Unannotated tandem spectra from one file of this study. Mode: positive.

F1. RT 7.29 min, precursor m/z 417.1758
x 171.010, intensity 24
x 185.103, intensity 12
x 188.070, intensity 100
x 205.094, intensity 13
x 213.098, intensity 12
x 229.053, intensity 10
x 231.067, intensity 6
x 243.031, intensity 13
x 296.947, intensity 5
x 315.132, intensity 7

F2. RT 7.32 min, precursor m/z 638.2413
x 188.071, intensity 25
x 394.193, intensity 23
x 417.126, intensity 18
x 433.151, intensity 67
x 434.151, intensity 100
x 435.059, intensity 15
x 435.145, intensity 15
x 458.309, intensity 21
x 462.073, intensity 28
x 579.120, intensity 16

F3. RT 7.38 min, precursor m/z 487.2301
x 100.110, intensity 26
x 110.072, intensity 100
x 173.128, intensity 27
x 201.011, intensity 37
x 253.129, intensity 27
x 314.204, intensity 29
x 372.163, intensity 93
x 373.164, intensity 29
x 406.230, intensity 26
x 487.225, intensity 36

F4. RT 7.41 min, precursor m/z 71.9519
x 41.038, intensity 3
x 42.034, intensity 58
x 44.050, intensity 24
x 53.039, intensity 4
x 54.035, intensity 2
x 54.046, intensity 3
x 55.055, intensity 47
x 56.050, intensity 53
x 57.058, intensity 100
x 71.952, intensity 12

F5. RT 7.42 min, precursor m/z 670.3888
x 205.097, intensity 55
x 206.095, intensity 25
x 382.097, intensity 10
x 409.062, intensity 11
x 465.101, intensity 11
x 466.110, intensity 51
x 518.725, intensity 20
x 545.122, intensity 11
x 662.213, intensity 10
x 670.383, intensity 100

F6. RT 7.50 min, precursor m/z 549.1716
x 132.083, intensity 5
x 136.060, intensity 5
x 171.033, intensity 8
x 188.070, intensity 100
x 205.096, intensity 67
x 301.056, intensity 6
x 302.018, intensity 12
x 315.163, intensity 10
x 345.013, intensity 7
x 346.007, intensity 8

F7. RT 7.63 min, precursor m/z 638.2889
x 151.984, intensity 14
x 175.030, intensity 28
x 212.025, intensity 14
x 227.075, intensity 20
x 249.061, intensity 18
x 415.047, intensity 11
x 459.110, intensity 16
x 466.118, intensity 11
x 509.077, intensity 19
x 638.289, intensity 100

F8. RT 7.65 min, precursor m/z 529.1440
x 80.947, intensity 4
x 219.016, intensity 35
x 305.087, intensity 4
x 306.087, intensity 4
x 349.049, intensity 35
x 367.656, intensity 4
x 395.085, intensity 11
x 399.082, intensity 100
x 400.086, intensity 8
x 484.986, intensity 4

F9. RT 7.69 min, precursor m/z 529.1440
x 96.921, intensity 4
x 219.017, intensity 33
x 259.118, intensity 4
x 305.092, intensity 5
x 349.050, intensity 17
x 349.073, intensity 15
x 377.050, intensity 4
x 395.086, intensity 5
x 399.083, intensity 100
x 400.084, intensity 5

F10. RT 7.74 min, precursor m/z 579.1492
x 127.145, intensity 7
x 181.070, intensity 7
x 188.069, intensity 13
x 219.017, intensity 17
x 234.034, intensity 6
x 317.049, intensity 7
x 399.080, intensity 100
x 400.083, intensity 19
x 426.174, intensity 6
x 448.991, intensity 6

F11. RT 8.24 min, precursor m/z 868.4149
x 269.086, intensity 7
x 291.063, intensity 5
x 517.128, intensity 3
x 622.637, intensity 3
x 697.026, intensity 3
x 738.077, intensity 3
x 739.030, intensity 4
x 740.314, intensity 5
x 819.400, intensity 6
x 868.411, intensity 100

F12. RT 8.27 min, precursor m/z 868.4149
x 187.145, intensity 14
x 468.971, intensity 13
x 502.116, intensity 12
x 539.130, intensity 11
x 675.984, intensity 9
x 717.027, intensity 13
x 720.134, intensity 7
x 723.281, intensity 10
x 759.222, intensity 28
x 868.408, intensity 100

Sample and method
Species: Homo sapiens
Instrument: 6545 Q-TOF LC/MS
Data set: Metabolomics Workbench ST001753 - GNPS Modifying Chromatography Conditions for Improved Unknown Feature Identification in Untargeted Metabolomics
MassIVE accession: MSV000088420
